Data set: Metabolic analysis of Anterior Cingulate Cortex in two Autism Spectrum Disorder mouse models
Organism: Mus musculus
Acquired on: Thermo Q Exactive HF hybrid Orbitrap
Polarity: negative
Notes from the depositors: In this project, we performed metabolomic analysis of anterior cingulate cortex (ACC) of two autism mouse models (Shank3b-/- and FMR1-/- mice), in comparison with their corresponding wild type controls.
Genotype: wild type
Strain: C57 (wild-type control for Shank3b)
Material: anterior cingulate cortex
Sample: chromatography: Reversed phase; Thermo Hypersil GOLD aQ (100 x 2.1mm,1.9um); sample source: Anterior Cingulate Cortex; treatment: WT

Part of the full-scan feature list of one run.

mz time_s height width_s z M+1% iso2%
1113.496 990 2.6e5 19 - - -
904.469 990 2.1e5 15 - - -
790.543 990 1.4e5 5 - - -
826.680 990 1.3e5 11 1 58 -
840.534 991 1.8e5 10 - - -
1238.038 991 1.2e5 17 - - -
493.373 991 1.2e5 19 - - -
978.571 991 1.1e5 10 - - -
708.350 992 4.7e5 20 3 112 -
850.581 992 2.9e5 12 - - -
1084.538 992 2.0e5 17 2 68 -
811.536 992 1.4e5 30 - - -
610.401 992 1.2e5 53 - - -
216.145 992 1.1e5 9 - - -
751.459 992 1.0e5 8 - - -
860.605 993 4.0e5 15 1 47 -
722.354 993 2.4e5 17 3 77 -
1237.538 993 1.9e5 19 - - -
937.474 993 1.7e5 14 2 86 -
167.019 993 1.7e5 100 - - -
101.888 993 1.6e5 17 - - -
101.832 993 1.6e5 17 - - -
934.458 993 1.3e5 14 1 66 -
946.582 993 1.1e5 9 - - -
1319.254 993 9.9e4 8 2 113 -
1093.492 994 2.7e5 23 - - -
928.471 994 1.6e5 17 - - -
702.547 994 1.5e5 9 - - -
945.435 994 1.5e5 13 - - -
689.478 994 1.5e5 16 - - -
444.244 994 1.4e5 32 - - -
101.944 994 1.3e5 17 - - -
1093.992 994 1.3e5 24 - - -
343.141 994 1.2e5 30 - - -
208.633 994 1.1e5 18 - - -
280.033 994 1.0e5 21 - - -
1090.989 995 8.2e5 23 2 170 -
1063.029 995 5.2e5 20 2 126 -
856.513 995 4.4e5 16 - - -
760.516 995 2.9e5 19 - - -
810.531 995 2.7e5 30 - - -
1111.994 995 2.1e5 20 2 161 -
1084.034 995 1.9e5 17 1 71 -
709.354 995 1.8e5 18 - - -
1018.013 995 1.1e5 16 1 97 -
797.536 996 1.9e5 28 - - -
927.467 996 1.5e5 14 - - -
846.441 996 1.2e5 7 1 77 -
115.899 996 1.1e5 14 - - -
445.240 997 1.3e5 21 - - -
806.535 998 2.3e5 6 1 56 -
216.854 998 1.7e5 32 - - -
844.516 998 1.6e5 7 - - -
928.973 998 1.2e5 13 - - -
951.471 999 5.6e5 21 1 61 27
786.532 999 3.5e5 26 1 56 -
878.500 999 2.8e5 16 1 57 -
857.517 999 2.4e5 19 1 29 -
761.520 999 1.4e5 17 - - -
324.041 999 1.2e5 24 - - -
927.965 999 1.2e5 17 - - -
828.518 999 1.2e5 5 - - -
675.570 999 1.1e5 9 - - -
894.627 999 1.0e5 13 1 68 -
726.547 1000 8.5e5 12 1 47 -
787.599 1000 6.7e5 10 1 43 -
764.549 1000 1.3e5 7 - - -
325.037 1000 1.2e5 23 - - -
776.522 1000 1.2e5 6 - - -
353.343 1001 1.2e5 13 - - -
645.452 1001 1.0e5 9 - - -
950.473 1002 2.4e5 18 - - -
806.560 1002 2.1e5 6 1 44 -
782.536 1002 1.2e5 12 1 56 -
872.568 1003 1.9e5 9 1 60 -
281.030 1003 1.2e5 21 - - -
906.590 1003 1.2e5 8 1 60 -
832.573 1004 4.0e5 18 1 46 -
163.841 1004 1.0e5 11 - - -
826.563 1005 1.7e5 9 1 47 -
165.838 1005 1.1e5 10 - - -
812.545 1005 1.1e5 8 1 54 -
856.573 1005 3.3e5 8 1 56 23
766.543 1006 1.1e5 10 - - -
868.688 1006 1.1e5 12 1 56 -
922.582 1007 1.4e5 10 1 69 -
843.590 1007 2.2e5 7 - - -
262.032 1009 1.5e5 5 - - -
285.957 1009 1.0e5 18 - - -
262.119 1012 1.1e5 3 - - -
261.958 1016 1.2e5 4 - - -
218.972 1016 1.5e5 10 - - -
262.115 1017 1.9e5 6 - - -
263.113 1017 1.3e5 8 - - -
